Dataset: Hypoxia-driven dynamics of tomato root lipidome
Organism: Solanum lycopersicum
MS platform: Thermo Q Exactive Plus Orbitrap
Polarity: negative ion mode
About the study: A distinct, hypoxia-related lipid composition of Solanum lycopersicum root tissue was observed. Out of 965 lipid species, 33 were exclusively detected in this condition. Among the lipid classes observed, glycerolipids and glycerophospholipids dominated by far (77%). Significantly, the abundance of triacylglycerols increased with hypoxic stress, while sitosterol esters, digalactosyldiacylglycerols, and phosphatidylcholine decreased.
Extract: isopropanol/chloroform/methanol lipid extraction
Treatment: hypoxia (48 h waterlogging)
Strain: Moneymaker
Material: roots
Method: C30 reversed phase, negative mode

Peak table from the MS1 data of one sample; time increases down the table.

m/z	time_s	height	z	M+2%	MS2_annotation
212.9104	1500	1.8e6	-	-
226.9782	1500	1.1e6	1	-
115.9194	1501	1.0e7	1	8
116.9272	1501	7.0e6	-	-
158.9745	1503	1.1e7	-	-
132.9223	1503	3.3e6	-	-
159.9746	1503	1.3e6	-	-
117.9350	1503	8.2e5	-	-
854.6648	1514	1.7e6	1	16	PE 44:2, C49H94NO8P [M-H]-
873.6830	1514	1.1e6	1	15
665.5883	1519	2.7e6	1	12
627.5725	1531	9.5e5	1	11
226.9782	1533	1.1e6	-	-
100.9322	1549	2.0e6	-	-
248.9603	1554	2.9e6	1	-
641.5881	1561	8.2e6	1	11
667.6040	1564	1.2e6	1	13
134.8935	1575	9.7e5	-	-
293.1761	1575	8.9e5	1	-
212.9104	1577	1.7e6	-	-
165.9781	1577	1.0e6	1	11
655.6040	1578	1.9e6	1	12
134.8937	1578	7.1e5	-	-
248.9603	1590	6.5e6	1	1
551.1989	1590	1.0e6	1	4
197.9626	1590	7.9e5	-	-
222.8778	1591	8.3e5	-	-
239.0595	1593	7.4e5	-	-
669.6198	1609	1.5e6	1	11
248.9604	1624	7.2e6	1	-
551.1990	1624	1.0e6	1	4
941.7456	1629	9.3e5	1	17
697.6510	1648	9.8e5	1	13
969.7771	1669	1.0e6	1	24
725.6824	1681	7.8e5	1	-
971.7926	1692	8.7e5	1	21
115.9194	1707	3.1e6	-	-
248.9603	1715	1.5e7	1	1
144.9224	1716	1.8e6	-	-
271.0162	1728	1.1e6	-	-
795.7605	1746	1.4e6	1	-
197.9626	1750	1.7e6	-	-
226.9782	1752	3.8e6	-	-
115.9194	1767	2.4e6	-	-
212.8492	1784	9.6e5	-	-
115.9194	1804	2.1e6	-	-
415.2242	1810	8.1e5	-	-
370.2220	1815	2.7e6	-	-
115.9194	1818	1.9e6	-	-
195.8103	1830	4.9e6	-	-
199.8044	1830	2.9e6	-	-
369.2185	1831	1.1e7	-	-	C22H29N2O3-
197.8074	1836	6.1e6	1	-
115.9193	1849	1.7e6	-	-
115.9194	1854	1.8e6	-	-
340.2365	1854	1.3e6	-	-
383.2595	1854	1.2e6	1	-	C25H35O3-
339.2331	1867	5.1e6	-	-
115.9194	1875	1.8e6	-	-
113.9876	1894	1.1e6	-	-
115.9194	1912	1.7e6	-	-
116.9272	1917	1.7e6	-	-
115.9194	1933	1.7e6	-	-
115.9194	1945	1.5e6	-	-
115.9194	1964	1.5e6	-	-
115.9194	1992	1.6e6	-	-
115.9194	2031	1.5e6	-	-
113.9876	2035	1.0e6	-	-
115.9194	2037	1.5e6	-	-
115.9194	2042	1.5e6	-	-
113.9876	2044	1.0e6	-	-
116.9274	2047	1.2e6	-	-
115.9194	2069	1.5e6	-	-
115.9194	2074	1.6e6	-	-
115.9194	2087	1.4e6	-	-
158.9745	2110	1.4e6	-	-
115.9194	2112	1.4e6	-	-
113.9876	2115	1.0e6	-	-
115.9194	2131	1.4e6	-	-
113.9876	2136	9.9e5	-	-
115.9194	2138	1.3e6	-	-
115.9194	2151	1.2e6	-	-
115.9194	2165	1.4e6	-	-
116.9273	2165	1.2e6	-	-
113.9876	2168	9.9e5	-	-
115.9194	2175	1.3e6	-	-
113.9875	2175	9.9e5	-	-
113.9875	2188	9.7e5	-	-
113.9875	2201	9.9e5	-	-
158.9745	2204	1.5e6	-	-
115.9194	2206	1.4e6	-	-
112.9842	2212	4.7e7	-	-
113.9875	2224	1.1e6	-	-
113.9875	2232	1.0e6	-	-
115.9194	2240	1.3e6	-	-
113.9875	2240	1.0e6	-	-
115.9193	2253	1.3e6	-	-
113.9875	2253	1.0e6	-	-
113.9875	2266	1.0e6	-	-
113.9875	2277	1.0e6	-	-
551.1989	2280	2.5e6	-	-
113.9875	2284	1.0e6	-	-
437.2059	2288	1.1e6	-	-
231.9314	2300	1.4e6	-	-
113.9875	2301	1.0e6	-	-
235.9258	2301	8.4e5	-	-
236.9300	2303	1.2e6	1	-
233.9304	2303	7.8e5	-	-
234.9292	2303	7.6e5	-	-
180.9722	2305	2.5e6	1	-
316.9479	2305	9.6e5	-	-
100.9322	2308	6.9e6	-	-
113.9249	2308	1.3e6	-	-
160.9173	2308	1.3e6	-	-
101.9323	2308	8.3e5	-	-
117.9350	2309	2.3e6	-	-
114.9327	2309	1.3e6	-	-
100.9245	2309	9.6e5	1	-
142.9278	2309	8.7e5	-	-
222.8778	2311	2.1e6	1	-
219.8782	2311	1.3e6	-	-
190.8876	2311	9.1e5	-	-
221.8784	2311	8.7e5	-	-
218.8774	2311	7.2e5	-	-
115.9194	2313	2.9e7	1	3
132.9222	2313	9.2e6	1	4
100.9322	2313	6.5e6	-	-
113.9249	2313	1.4e6	-	-
220.8770	2313	1.3e6	-	-
216.8791	2313	1.1e6	-	-
224.8798	2313	8.5e5	-	-
336.8557	2313	8.4e5	1	43
134.8934	2316	1.2e6	-	-
142.9279	2319	9.0e5	-	-
101.9323	2319	8.2e5	-	-
113.9249	2329	1.2e6	-	-
101.9323	2333	7.2e5	-	-
118.9243	2371	1.1e6	-	-
149.9358	2374	1.8e6	-	-
100.9322	2378	5.4e6	-	-
146.9222	2379	7.4e5	-	-
134.8934	2382	1.3e6	-	-
101.9323	2390	7.6e5	-	-
117.9178	2394	7.6e5	-	-
113.9249	2397	1.3e6	-	-
187.0969	2404	9.0e5	1	-
134.8934	2406	1.9e6	-	-
113.9249	2406	1.3e6	-	-
101.9323	2417	7.2e5	-	-
100.9322	2427	5.5e6	-	-
113.9249	2427	1.3e6	-	-
117.9178	2427	7.8e5	-	-
117.9350	2429	1.0e6	-	-
101.9323	2429	7.1e5	-	-
134.8934	2435	1.8e6	-	-
134.8934	2446	1.4e6	-	-
